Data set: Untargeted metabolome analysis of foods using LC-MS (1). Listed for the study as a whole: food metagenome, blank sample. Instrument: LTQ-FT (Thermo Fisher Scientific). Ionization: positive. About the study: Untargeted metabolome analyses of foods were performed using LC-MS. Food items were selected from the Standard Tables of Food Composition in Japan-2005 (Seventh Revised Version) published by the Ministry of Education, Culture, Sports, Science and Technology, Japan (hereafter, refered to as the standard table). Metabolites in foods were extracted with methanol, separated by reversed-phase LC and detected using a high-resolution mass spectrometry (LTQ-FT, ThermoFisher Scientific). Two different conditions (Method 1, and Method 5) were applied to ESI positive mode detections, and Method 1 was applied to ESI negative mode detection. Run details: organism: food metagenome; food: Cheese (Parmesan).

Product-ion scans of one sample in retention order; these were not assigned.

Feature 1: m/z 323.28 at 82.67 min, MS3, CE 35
strong (>30%): 247.1751 305.3021
medium (5-30%): 102.7468 111.0616 119.1629 145.0601 163.2479 167.2616 170.8995 175.3049 183.0671 185.1194 189.3188 195.1579 197.2241 209.0724 213.5564 225.3287 233.1501 237.2168 241.0982 245.2596 255.0850 267.2361 267.8731 269.4370 281.3264 285.5597 287.1872 295.3893
weak (<5%): 92.7799 115.0581 135.0855 203.3694 211.0819

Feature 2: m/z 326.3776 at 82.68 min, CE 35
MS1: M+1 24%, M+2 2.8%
strong (>30%): 184.2338
medium (5-30%): 308.2892

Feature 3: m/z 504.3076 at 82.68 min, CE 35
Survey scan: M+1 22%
strong (>30%): 363.3670
medium (5-30%): 486.2654

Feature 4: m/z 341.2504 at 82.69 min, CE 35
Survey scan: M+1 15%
strong (>30%): 323.2904

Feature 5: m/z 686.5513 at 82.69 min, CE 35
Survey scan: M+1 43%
strong (>30%): 372.9735 383.7314 409.1196 427.3876 506.3997 516.6959 521.5674 566.6323 650.2092 669.2629
medium (5-30%): 355.3549 409.7825 416.0672 601.4057 668.6127

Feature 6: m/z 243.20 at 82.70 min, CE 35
strong (>30%): 183.0497 225.0423

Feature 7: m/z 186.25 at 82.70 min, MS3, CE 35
strong (>30%): 56.9119 70.6293

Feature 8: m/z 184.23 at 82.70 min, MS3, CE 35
strong (>30%): 58.0535 71.0524

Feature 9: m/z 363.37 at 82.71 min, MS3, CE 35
strong (>30%): 119.0358 130.9591 145.0469 173.0979 187.1831 195.2124 201.1951 205.1170 221.3281 271.1913 289.2590
medium (5-30%): 104.9832 107.1710 108.9910 114.8816 121.0602 132.8704 134.9687 137.0004 146.9883 161.3879 163.0745 175.0923 177.2111 188.9821 209.1154 211.0837 219.2092 229.3383 249.0735 255.3301 260.9991 274.9714 303.3473 307.4744 345.2485

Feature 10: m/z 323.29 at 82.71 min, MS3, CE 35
strong (>30%): 287.4161 305.3651
medium (5-30%): 106.9215 119.0606 135.2038 148.7094 155.1186 157.0568 171.0864 183.0263 189.3989 195.0501 197.2332 198.6277 205.2992 208.8493 239.3371 245.2483 249.0860 253.3279 254.9586 263.2490 265.3178 281.3911 303.2926 304.7337
weak (<5%): 163.1655 180.9745 195.9091

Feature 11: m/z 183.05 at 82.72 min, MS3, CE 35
strong (>30%): 165.2122

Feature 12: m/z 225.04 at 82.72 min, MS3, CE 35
strong (>30%): 182.9580
medium (5-30%): 94.9380 109.0010 127.0541 164.2959 165.3025 207.1526
weak (<5%): 147.0541

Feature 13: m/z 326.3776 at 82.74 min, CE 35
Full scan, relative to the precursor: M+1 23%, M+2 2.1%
strong (>30%): 186.1511

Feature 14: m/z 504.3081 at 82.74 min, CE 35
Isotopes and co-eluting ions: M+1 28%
strong (>30%): 363.3124
weak (<5%): 486.3717

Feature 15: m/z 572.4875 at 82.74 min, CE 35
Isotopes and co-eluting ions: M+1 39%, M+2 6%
strong (>30%): 327.3206 383.4478 411.4263 439.5278
medium (5-30%): 299.2579 355.4169 438.9198

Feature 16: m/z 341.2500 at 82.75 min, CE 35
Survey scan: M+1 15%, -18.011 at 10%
strong (>30%): 323.2802
medium (5-30%): 247.2291

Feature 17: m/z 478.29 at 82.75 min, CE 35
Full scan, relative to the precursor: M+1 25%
strong (>30%): 337.3479 460.3039
weak (<5%): 304.2394

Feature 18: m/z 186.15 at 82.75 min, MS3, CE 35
strong (>30%): 57.0832
medium (5-30%): 84.8895

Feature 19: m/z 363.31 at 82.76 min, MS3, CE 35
strong (>30%): 109.0470 120.9256 130.8251 144.9315 157.1824 163.1715 165.2257 173.0432 187.3368 201.2000 207.0828 247.2871 271.2615 289.2751 345.4622
medium (5-30%): 117.1454 119.2887 133.2594 136.9101 139.0956 146.9337 148.9716 159.3572 161.2054 174.1968 174.9730 177.0398 185.0907 189.1886 191.1988 199.2211 205.0228 235.1627 243.2502 251.2843 275.2087

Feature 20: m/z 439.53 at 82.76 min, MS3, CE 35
strong (>30%): 155.0050 201.2042 211.0795 239.3971
medium (5-30%): 127.0845 150.8772 182.7246 209.2218 285.0324

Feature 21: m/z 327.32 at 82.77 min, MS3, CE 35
strong (>30%): 155.1068
medium (5-30%): 94.9586 99.0379

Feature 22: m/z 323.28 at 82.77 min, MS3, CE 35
strong (>30%): 305.3441
medium (5-30%): 109.1478 114.9434 123.1537 152.9947 168.9302 171.1297 177.1137 183.1519 185.0932 189.4996 195.2213 209.3283 223.1658 241.0102 245.3058 247.4379 281.5153 287.4150
weak (<5%): 163.0584 197.2060 233.5461

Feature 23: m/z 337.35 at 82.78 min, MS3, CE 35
strong (>30%): 263.3298 307.4128
medium (5-30%): 111.1954 118.9813 133.1578 135.4286 137.1104 145.1580 161.3178 178.9193 205.2284 277.2886 283.5152 301.2251 319.2305
weak (<5%): 244.8874

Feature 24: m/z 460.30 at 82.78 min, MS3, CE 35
strong (>30%): 263.2314 417.0792
medium (5-30%): 163.2975 258.9909 322.4229 331.2340 381.4031

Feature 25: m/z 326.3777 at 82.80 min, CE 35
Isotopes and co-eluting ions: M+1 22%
strong (>30%): 186.1720
medium (5-30%): 184.1142

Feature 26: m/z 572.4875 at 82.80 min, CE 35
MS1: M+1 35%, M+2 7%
strong (>30%): 327.2443 355.2739 411.4804 439.4373
medium (5-30%): 299.1722 383.3892 406.1931
weak (<5%): 380.7276

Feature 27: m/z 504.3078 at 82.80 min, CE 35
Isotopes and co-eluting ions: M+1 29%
strong (>30%): 364.3523
medium (5-30%): 363.2365 487.2254

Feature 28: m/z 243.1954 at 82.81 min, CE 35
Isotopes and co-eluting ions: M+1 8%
strong (>30%): 182.9808 225.0801
weak (<5%): 207.1494

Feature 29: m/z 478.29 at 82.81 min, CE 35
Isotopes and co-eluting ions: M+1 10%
strong (>30%): 337.3957 460.2884
medium (5-30%): 365.6632

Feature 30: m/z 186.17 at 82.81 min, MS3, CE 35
strong (>30%): 84.8623
medium (5-30%): 56.7469 70.8270

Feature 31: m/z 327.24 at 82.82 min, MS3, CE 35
strong (>30%): 155.0797
medium (5-30%): 99.0254 168.3381

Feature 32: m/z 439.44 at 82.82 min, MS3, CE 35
strong (>30%): 154.8297 183.0865 193.1180 266.8345
medium (5-30%): 137.0619

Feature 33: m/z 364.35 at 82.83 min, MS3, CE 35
strong (>30%): 120.0983 131.0202 143.3424 150.0866 174.0254 175.0939 188.0936 203.1171 213.2401 272.1963
medium (5-30%): 104.9067 105.9622 109.0775 115.1169 118.9458 121.9260 122.9886 132.1440 133.0366 136.9077 157.3015 162.9091 177.9827 189.0076 193.3200 195.2434 199.1177 204.2993 215.2677 226.0338 262.3763 346.3966

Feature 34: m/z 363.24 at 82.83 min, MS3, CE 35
strong (>30%): 109.0337 157.1045 159.3983 165.3060 173.2086 207.3480 237.5309 271.4520 327.2355 345.2729
medium (5-30%): 121.0787 176.8855 187.3393 191.0153 201.2396

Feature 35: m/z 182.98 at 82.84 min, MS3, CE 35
strong (>30%): 123.0672 165.2857

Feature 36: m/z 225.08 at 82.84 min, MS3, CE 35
strong (>30%): 126.9492 182.9867
medium (5-30%): 68.9116 95.0694 129.1067 137.1715 165.0115 188.9979 207.1512

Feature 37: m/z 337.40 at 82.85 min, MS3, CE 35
strong (>30%): 148.9436 219.5386 229.2673 245.2980
medium (5-30%): 109.2795 119.0881 156.9387 319.4038

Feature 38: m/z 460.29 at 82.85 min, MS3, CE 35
strong (>30%): 161.0480 262.9047 306.5017 417.6100 442.6351
medium (5-30%): 263.5373 289.5342

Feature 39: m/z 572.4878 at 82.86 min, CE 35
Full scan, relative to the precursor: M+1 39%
strong (>30%): 327.3042 383.4295 439.4639
medium (5-30%): 299.3539 355.4177 411.4296
weak (<5%): 543.5490

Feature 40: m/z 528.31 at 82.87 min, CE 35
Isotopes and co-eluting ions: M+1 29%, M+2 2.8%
strong (>30%): 510.2562
